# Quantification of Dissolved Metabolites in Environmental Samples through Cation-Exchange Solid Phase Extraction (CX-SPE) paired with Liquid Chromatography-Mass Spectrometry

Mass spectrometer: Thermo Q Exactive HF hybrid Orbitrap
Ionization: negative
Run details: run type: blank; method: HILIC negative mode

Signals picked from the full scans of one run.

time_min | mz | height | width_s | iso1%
6.91 | 184.485 | 4.6e4 | 17 | -
6.91 | 348.870 | 4.6e4 | 20 | -
6.92 | 66.009 | 2.6e5 | 7 | -
6.92 | 95.024 | 2.0e5 | 5 | -
6.92 | 200.057 | 6.6e4 | 6 | -
6.94 | 94.962 | 4.6e4 | 43 | -
6.95 | 139.998 | 1.5e5 | 10 | -
6.95 | 374.969 | 6.1e4 | 15 | -
6.95 | 346.873 | 4.7e4 | 26 | -
6.97 | 198.989 | 1.9e5 | 15 | -
6.97 | 451.946 | 1.1e5 | 15 | -
6.97 | 167.002 | 6.9e4 | 13 | -
6.97 | 634.083 | 6.3e4 | 10 | -
6.97 | 134.894 | 6.0e4 | 28 | -
6.98 | 189.491 | 3.4e5 | 13 | -
6.98 | 459.066 | 2.0e5 | 10 | -
6.98 | 389.047 | 1.7e5 | 14 | -
6.98 | 61.017 | 1.5e5 | 20 | -
6.98 | 61.036 | 7.8e4 | 14 | -
6.98 | 139.014 | 6.9e4 | 15 | -
6.98 | 421.170 | 6.4e4 | 53 | -
6.98 | 61.027 | 6.2e4 | 11 | -
6.98 | 444.977 | 4.4e4 | 9 | -
7.00 | 401.013 | 1.7e5 | 10 | -
7.00 | 261.977 | 1.7e5 | 15 | -
7.00 | 156.996 | 1.0e5 | 12 | -
7.02 | 118.029 | 1.6e5 | 13 | -
7.02 | 61.998 | 1.0e5 | 39 | -
7.02 | 304.193 | 8.0e4 | 13 | -
7.02 | 167.836 | 6.5e4 | 17 | -
7.02 | 283.629 | 4.8e4 | 200 | -
7.02 | 124.001 | 4.8e4 | 36 | -
7.03 | 65.997 | 3.1e5 | 5 | -
7.03 | 95.024 | 2.6e5 | 6 | -
7.03 | 67.029 | 1.7e5 | 6 | -
7.03 | 108.056 | 1.6e5 | 6 | -
7.03 | 125.035 | 1.4e5 | 6 | -
7.03 | 155.988 | 1.4e5 | 12 | -
7.03 | 184.062 | 1.3e5 | 30 | -
7.03 | 116.025 | 1.2e5 | 9 | -
7.03 | 61.027 | 9.8e4 | 16 | -
7.03 | 165.078 | 8.6e4 | 17 | -
7.03 | 283.985 | 8.1e4 | 14 | -
7.03 | 227.586 | 7.9e4 | 40 | -
7.03 | 181.992 | 7.6e4 | 14 | -
7.03 | 125.899 | 6.3e4 | 6 | -
7.03 | 151.062 | 6.2e4 | 11 | -
7.03 | 460.069 | 6.1e4 | 5 | -
7.03 | 100.003 | 5.8e4 | 19 | -
7.03 | 237.958 | 5.1e4 | 11 | -
7.03 | 95.060 | 4.7e4 | 10 | -
7.03 | 123.044 | 4.3e4 | 19 | -
7.05 | 133.051 | 3.6e5 | 5 | -
7.05 | 147.067 | 3.3e5 | 5 | -
7.05 | 159.067 | 3.2e5 | 4 | -
7.05 | 186.078 | 3.2e5 | 5 | -
7.05 | 93.034 | 3.1e5 | 19 | -
7.05 | 110.035 | 3.1e5 | 5 | -
7.05 | 373.968 | 3.0e5 | 13 | -
7.05 | 150.067 | 3.0e5 | 5 | -
7.05 | 122.035 | 2.7e5 | 4 | -
7.05 | 90.009 | 2.5e5 | 6 | -
7.05 | 422.995 | 2.2e5 | 12 | 21
7.05 | 189.078 | 2.1e5 | 5 | -
7.05 | 173.083 | 2.1e5 | 6 | -
7.05 | 144.056 | 2.1e5 | 7 | -
7.05 | 136.040 | 2.1e5 | 11 | -
7.05 | 175.062 | 2.1e5 | 5 | -
7.05 | 146.072 | 2.0e5 | 6 | -
7.05 | 214.081 | 1.8e5 | 114 | -
7.05 | 162.067 | 1.8e5 | 5 | -
7.05 | 198.079 | 1.7e5 | 6 | -
7.05 | 177.078 | 1.7e5 | 5 | -
7.05 | 135.067 | 1.7e5 | 5 | -
7.05 | 121.040 | 1.6e5 | 4 | -
7.05 | 93.008 | 1.5e5 | 8 | -
7.05 | 210.079 | 1.5e5 | 7 | -
7.05 | 161.083 | 1.4e5 | 6 | -
7.05 | 119.061 | 1.4e5 | 5 | -
7.05 | 134.072 | 1.3e5 | 7 | -
7.05 | 160.062 | 1.3e5 | 9 | -
7.05 | 240.516 | 1.3e5 | 13 | -
7.05 | 135.056 | 1.3e5 | 6 | -
7.05 | 160.051 | 1.2e5 | 14 | -
7.05 | 202.074 | 1.2e5 | 10 | -
7.05 | 146.035 | 1.2e5 | 6 | -
7.05 | 216.089 | 1.2e5 | 13 | -
7.05 | 199.273 | 1.1e5 | 10 | -
7.05 | 200.735 | 1.1e5 | 11 | -
7.05 | 304.204 | 1.1e5 | 12 | -
7.05 | 183.067 | 1.1e5 | 8 | -
7.05 | 225.089 | 1.1e5 | 9 | -
7.05 | 158.072 | 1.1e5 | 8 | -
7.05 | 239.105 | 1.1e5 | 7 | -
7.05 | 156.056 | 1.0e5 | 13 | -
7.05 | 135.030 | 9.5e4 | 14 | -
7.05 | 199.073 | 7.9e4 | 10 | -
7.05 | 204.089 | 7.4e4 | 13 | -
7.05 | 191.057 | 7.4e4 | 20 | -
7.05 | 269.104 | 6.8e4 | 10 | -
7.05 | 115.029 | 6.7e4 | 7 | -
7.05 | 142.040 | 6.1e4 | 6 | -
7.05 | 191.094 | 5.8e4 | 8 | -
7.05 | 158.047 | 5.5e4 | 34 | -
7.05 | 239.113 | 4.6e4 | 110 | -
7.06 | 61.115 | 2.6e5 | 16 | -
7.06 | 89.013 | 1.1e5 | 10 | -
7.06 | 241.218 | 4.3e4 | 9 | -
7.08 | 169.834 | 8.5e4 | 21 | -
7.08 | 88.987 | 6.2e4 | 23 | -
7.08 | 224.106 | 5.9e4 | 6 | -
7.08 | 622.180 | 5.7e4 | 14 | -
7.09 | 378.146 | 6.4e4 | 29 | -
7.09 | 393.010 | 4.7e4 | 238 | -
7.09 | 157.086 | 4.7e4 | 102 | -
7.09 | 127.896 | 4.3e4 | 6 | -
7.09 | 419.187 | 4.2e4 | 27 | -
7.11 | 110.071 | 7.6e4 | 138 | -
7.11 | 257.962 | 4.6e4 | 7 | -
7.12 | 168.058 | 1.6e5 | 256 | -
7.12 | 183.526 | 8.2e4 | 13 | -
7.12 | 91.039 | 5.0e4 | 31 | -
7.12 | 61.005 | 4.7e4 | 7 | -
7.12 | 100.960 | 4.6e4 | 44 | -
7.14 | 116.934 | 1.5e5 | 79 | -
7.14 | 258.045 | 1.5e5 | 13 | -
7.14 | 189.981 | 1.3e5 | 11 | -
7.14 | 189.504 | 7.5e4 | 9 | -
7.14 | 305.013 | 6.7e4 | 35 | -
7.14 | 134.047 | 6.0e4 | 17 | -
7.16 | 204.491 | 1.2e5 | 13 | -
7.16 | 284.981 | 5.6e4 | 9 | -
7.16 | 99.044 | 4.6e4 | 66 | -
7.17 | 61.017 | 1.6e5 | 8 | -
7.17 | 152.002 | 5.7e4 | 34 | -
7.17 | 238.128 | 4.8e4 | 43 | -
7.19 | 189.002 | 3.1e5 | 14 | -
7.19 | 136.991 | 1.2e5 | 114 | -
7.19 | 146.024 | 8.4e4 | 218 | -
7.19 | 160.000 | 4.9e4 | 10 | -
7.20 | 122.035 | 1.9e5 | 9 | -
7.20 | 122.967 | 1.7e5 | 25 | -
7.20 | 166.014 | 6.3e4 | 25 | -
7.20 | 138.030 | 5.0e4 | 19 | -
7.20 | 133.059 | 4.8e4 | 8 | -
7.20 | 94.963 | 4.6e4 | 16 | -
7.20 | 212.019 | 4.6e4 | 19 | -
7.20 | 152.035 | 4.1e4 | 35 | -
7.22 | 366.996 | 8.0e4 | 13 | -
7.22 | 406.991 | 6.7e4 | 15 | -
7.23 | 227.093 | 1.2e5 | 40 | -
7.23 | 119.034 | 1.1e5 | 48 | -
7.23 | 229.063 | 7.6e4 | 60 | -
7.23 | 213.502 | 5.5e4 | 12 | -
7.25 | 197.009 | 7.8e4 | 11 | -
7.25 | 169.053 | 7.7e4 | 87 | -
7.25 | 69.008 | 6.4e4 | 10 | -
7.26 | 161.045 | 2.1e5 | 15 | -
7.26 | 266.068 | 1.5e5 | 13 | -
7.26 | 61.027 | 5.4e4 | 11 | -
7.26 | 185.105 | 4.5e4 | 26 | -
7.30 | 164.002 | 6.6e4 | 14 | -
7.31 | 98.035 | 5.4e4 | 31 | -
7.31 | 61.009 | 4.4e4 | 11 | -
7.33 | 122.035 | 1.7e5 | 11 | -
7.33 | 215.129 | 1.5e5 | 8 | -
7.33 | 142.040 | 4.1e4 | 12 | -
7.34 | 61.003 | 1.0e5 | 6 | -
7.34 | 238.036 | 9.6e4 | 19 | -
7.34 | 371.220 | 6.0e4 | 22 | -
7.36 | 107.060 | 8.2e4 | 12 | -
7.37 | 184.109 | 9.0e4 | 164 | -
7.41 | 114.935 | 2.4e5 | 7 | -
7.41 | 250.037 | 2.1e5 | 268 | -
7.41 | 198.997 | 1.5e5 | 13 | -
7.41 | 220.013 | 6.2e4 | 5 | -
7.41 | 455.060 | 5.5e4 | 14 | -
7.41 | 225.077 | 4.4e4 | 28 | -
7.41 | 328.156 | 4.3e4 | 39 | -
7.41 | 136.862 | 4.3e4 | 15 | -
7.42 | 242.013 | 3.2e5 | 14 | 11
7.42 | 212.005 | 6.8e4 | 11 | -
7.42 | 224.987 | 6.7e4 | 12 | -
7.44 | 66.009 | 1.9e5 | 5 | -
7.44 | 164.035 | 1.4e5 | 16 | -
7.44 | 123.067 | 9.1e4 | 7 | -
7.44 | 125.899 | 9.0e4 | 45 | -
7.44 | 104.024 | 6.3e4 | 10 | -
7.44 | 109.051 | 5.2e4 | 10 | -
7.45 | 203.009 | 2.1e5 | 15 | 17
7.45 | 199.098 | 6.3e4 | 77 | -
7.45 | 379.139 | 4.5e4 | 55 | -
7.47 | 198.501 | 3.1e5 | 16 | 12
7.47 | 209.999 | 1.6e5 | 16 | 25
7.47 | 211.509 | 1.4e5 | 16 | -
7.47 | 199.499 | 5.0e4 | 12 | -
7.48 | 155.009 | 6.3e4 | 15 | -
7.48 | 94.997 | 4.8e4 | 30 | -
7.50 | 195.997 | 6.5e4 | 11 | -
7.51 | 124.971 | 4.9e4 | 32 | -
